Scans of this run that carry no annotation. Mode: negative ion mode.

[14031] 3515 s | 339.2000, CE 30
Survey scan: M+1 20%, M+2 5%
mz_array = [339.1999, 321.7440, 239.1768, 95.9147, 94.8836]
intensity_array = [100, 4, 4, 3, 3]

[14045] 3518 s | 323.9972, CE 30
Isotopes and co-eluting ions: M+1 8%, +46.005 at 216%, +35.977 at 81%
mz_array = [141.0130, 138.8346, 91.5761, 74.8337, 63.1821, 62.7885, 52.1675]
intensity_array = [37, 41, 100, 33, 30, 30, 31]

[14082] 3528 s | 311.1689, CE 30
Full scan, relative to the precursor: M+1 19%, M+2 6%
mz_array = [311.1688, 296.3266, 183.0109, 149.1577, 125.8630, 60.0597]
intensity_array = [100, 2, 6, 2, 2, 2]

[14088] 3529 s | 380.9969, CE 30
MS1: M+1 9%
mz_array = [381.0013, 230.9849, 180.9887, 117.8469]
intensity_array = [80, 79, 100, 66]

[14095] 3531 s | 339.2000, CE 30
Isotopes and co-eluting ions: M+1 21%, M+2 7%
mz_array = [339.1999, 271.7801, 183.0110, 104.0216, 85.1006, 82.0617, 72.0344]
intensity_array = [100, 3, 9, 3, 3, 3, 2]

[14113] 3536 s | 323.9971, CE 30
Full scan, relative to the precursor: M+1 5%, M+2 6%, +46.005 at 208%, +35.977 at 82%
mz_array = [218.1582, 167.5713, 141.3169, 109.4709, 91.5777, 91.5726, 73.2931, 66.7614, 62.7359, 62.5700, 59.5936, 52.8920]
intensity_array = [44, 49, 45, 45, 74, 100, 42, 42, 36, 40, 45, 35]

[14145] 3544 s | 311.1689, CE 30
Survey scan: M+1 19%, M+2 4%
mz_array = [311.1687, 183.0105, 148.2906, 143.2938, 106.3459, 100.2051, 91.5769, 91.5721, 88.4835, 82.5827, 67.8091, 61.6967, 58.2527]
intensity_array = [100, 10, 2, 2, 2, 2, 5, 2, 2, 2, 2, 1, 2]

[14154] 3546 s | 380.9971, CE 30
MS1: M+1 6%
mz_array = [230.9862, 194.4507, 185.7711, 148.7088, 118.8038, 106.3282, 96.9587, 91.5739, 84.4808, 69.9493, 66.3495, 60.6870, 53.8620]
intensity_array = [87, 48, 51, 40, 47, 40, 43, 100, 43, 37, 39, 35, 33]

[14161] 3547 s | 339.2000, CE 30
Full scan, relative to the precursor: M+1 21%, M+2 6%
mz_array = [339.2001, 183.0112, 142.8509, 130.8900]
intensity_array = [100, 8, 2, 2]

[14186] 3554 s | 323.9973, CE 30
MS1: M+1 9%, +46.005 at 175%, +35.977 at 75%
mz_array = [194.5039, 130.5453, 91.5794, 91.5742, 62.2127, 50.5927]
intensity_array = [33, 31, 36, 100, 25, 23]

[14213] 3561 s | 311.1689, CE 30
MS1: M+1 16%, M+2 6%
mz_array = [311.1689, 245.9887, 183.0110, 129.0866, 124.1505]
intensity_array = [100, 2, 7, 2, 2]

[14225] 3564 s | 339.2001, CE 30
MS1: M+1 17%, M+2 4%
mz_array = [339.2000, 183.0110, 176.3020, 137.3438, 127.8948, 114.3637, 109.3126, 103.5563, 91.5760, 90.5109, 62.6168, 51.7654, 51.5118]
intensity_array = [100, 7, 4, 3, 3, 4, 3, 3, 14, 3, 3, 3, 2]

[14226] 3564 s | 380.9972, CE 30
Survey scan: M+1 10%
mz_array = [318.7665, 244.0162, 230.9848, 224.1585, 219.0958, 180.9879, 105.0330]
intensity_array = [67, 64, 83, 65, 70, 100, 69]

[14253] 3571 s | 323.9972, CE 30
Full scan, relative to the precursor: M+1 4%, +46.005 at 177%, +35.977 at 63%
mz_array = [212.8781, 186.2850, 183.2429, 153.2900, 126.7317, 100.2373, 96.0943, 91.5765, 73.6580]
intensity_array = [51, 49, 51, 50, 50, 46, 46, 100, 40]

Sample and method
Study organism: Reticulitermes speratus
Mass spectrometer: Q Exactive
Sample: isolate: QF_MT552; tissue: Queen food; organism: Reticulitermes speratus
Repository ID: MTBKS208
